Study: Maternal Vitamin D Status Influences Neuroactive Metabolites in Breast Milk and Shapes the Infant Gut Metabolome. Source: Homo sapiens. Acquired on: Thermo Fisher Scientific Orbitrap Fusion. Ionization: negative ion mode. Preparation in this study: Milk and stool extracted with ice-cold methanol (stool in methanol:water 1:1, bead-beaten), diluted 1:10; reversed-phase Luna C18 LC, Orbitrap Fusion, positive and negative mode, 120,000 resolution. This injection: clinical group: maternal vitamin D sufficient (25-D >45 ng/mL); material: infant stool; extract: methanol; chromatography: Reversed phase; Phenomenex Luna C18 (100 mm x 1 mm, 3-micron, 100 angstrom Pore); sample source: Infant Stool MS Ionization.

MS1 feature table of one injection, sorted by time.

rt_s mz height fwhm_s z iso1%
1813 116.9284 1.4e5 5 - -
1813 115.9206 1.4e5 15 - -
1819 115.9206 1.4e5 4 - -
1823 318.9795 7.7e6 42 - -
1823 115.9206 1.4e5 4 - -
1823 116.9284 1.4e5 11 - -
1860 212.9792 2.8e5 7 1 5
1861 168.9894 2.4e5 13 - -
1893 212.9792 3.2e5 3 - -
1914 115.9206 1.5e5 6 - -
1917 116.9284 1.5e5 3 - -
1919 115.9206 1.5e5 6 - -
1925 144.9234 1.9e5 5 - -
1925 100.9335 1.5e5 2 - -
1925 116.9284 1.4e5 5 - -
1925 115.9206 1.4e5 6 - -
1928 383.1891 1.2e6 13 1 22
1934 168.9894 3.2e5 107 - -
1934 134.8946 1.6e5 22 - -
1934 115.9206 1.4e5 7 - -
1938 116.9284 1.6e5 7 - -
1946 144.9234 1.6e5 4 - -
1947 116.9284 1.6e5 3 - -
1947 115.9206 1.6e5 18 - -
1948 144.9234 1.5e5 2 - -
1950 116.9284 1.5e5 3 - -
1951 212.9792 3.6e5 8 - -
1963 115.9206 1.4e5 2 - -
1965 144.9234 1.4e5 2 - -
1971 115.9206 1.6e5 10 - -
1978 212.9792 4.1e5 3 - -
1995 168.9894 2.5e5 6 - -
2004 212.9792 2.5e5 4 1 5
2004 168.9894 1.7e5 2 - -
2008 212.9792 1.6e5 4 - -
2013 212.9792 2.6e5 2 - -
2013 168.9894 2.1e5 6 - -
2025 318.9795 2.1e6 2 1 6
2044 212.9792 2.1e5 4 - -
2045 168.9894 1.8e5 4 - -
2045 318.9795 1.9e6 9 1 6
2045 363.9725 3.1e5 6 - -
2047 212.9792 2.2e5 2 1 4
2052 318.9795 1.8e6 6 1 6
2060 212.9792 1.4e5 3 - -
2063 212.9792 1.9e5 2 - -
2069 318.9795 1.5e6 4 1 6
2077 318.9795 1.9e6 2 1 6
2081 212.9792 2.1e5 4 - -
2082 318.9795 2.0e6 2 1 6
2091 212.9792 1.9e5 6 - -
2091 168.9894 1.4e5 7 1 3
2115 174.9561 3.4e5 18 1 3
2121 116.9284 3.5e5 9 - -
2123 168.9894 4.3e5 12 - -
2127 116.9284 4.0e5 13 - -
2128 462.9632 1.4e5 45 1 12
2130 158.0823 1.4e5 4 - -
2131 413.2001 2.4e5 17 1 22
2134 487.2371 1.9e5 26 - -
2137 485.2214 2.0e5 22 1 27
2138 116.9285 3.6e5 27 - -
2144 318.9795 5.8e6 68 - -
2148 362.9692 1.1e7 69 1 8
2148 168.9894 6.0e5 24 - -
2148 319.9827 3.8e5 64 - -
2157 158.0823 1.5e5 8 - -
2162 469.2265 4.3e5 31 - -
2165 207.9312 1.5e5 18 - -
2167 207.9312 1.5e5 4 - -
2169 146.9386 1.5e5 72 - -
2172 168.9894 6.8e5 32 - -
2172 644.3469 1.8e5 25 - -
2174 207.9311 1.7e5 5 - -
2177 190.9284 2.5e5 115 - -
2177 207.9311 1.8e5 4 - -
2178 517.2841 2.9e5 25 1 25
2181 207.9312 1.9e5 7 - -
2189 307.8558 2.2e5 103 - -
2194 168.9894 7.3e5 14 - -
2197 207.9311 2.1e5 14 - -
2198 352.8532 3.3e5 96 1 5
2206 233.9308 1.4e5 106 - -
2208 207.9311 2.2e5 9 - -
2212 207.9311 2.2e5 47 1 3
2212 145.9307 2.9e5 109 1 3
2228 158.0823 2.0e5 81 - -
2236 116.9284 2.1e5 9 - -
2242 158.0823 2.1e5 2 - -
2244 116.9285 1.9e5 19 - -
2258 205.8397 1.9e5 11 1 3
2258 197.8080 3.9e5 8 1 2
2258 195.8109 2.9e5 8 1 3
2258 225.8973 2.5e5 69 1 3
2265 158.0823 2.1e5 34 1 8
2266 207.9311 1.5e5 10 - -
2271 116.9284 1.7e5 11 - -
2273 207.9311 1.5e5 4 - -
2274 241.8990 1.9e5 7 - -
2274 252.9163 1.6e5 11 1 3
2278 158.0823 2.0e5 3 - -
2279 116.9284 1.6e5 7 - -
2281 116.9284 1.5e5 1 - -
2285 116.9285 1.5e5 6 - -
2287 158.0823 2.0e5 11 - -
2292 116.9285 1.4e5 7 - -
2298 116.9284 1.4e5 4 - -
2298 158.0823 2.0e5 28 - -
2302 116.9284 1.4e5 9 - -
2313 145.9307 1.5e5 8 - -
2321 135.9709 1.8e5 9 1 3
2324 158.0823 1.8e5 9 - -
2330 158.0823 2.0e5 5 - -
2336 158.0823 1.9e5 7 - -
2340 190.9285 1.4e5 5 - -
2342 158.0823 1.9e5 3 - -
2345 158.0823 1.8e5 3 - -
2347 158.0823 1.8e5 4 - -
2359 158.0823 1.8e5 9 - -
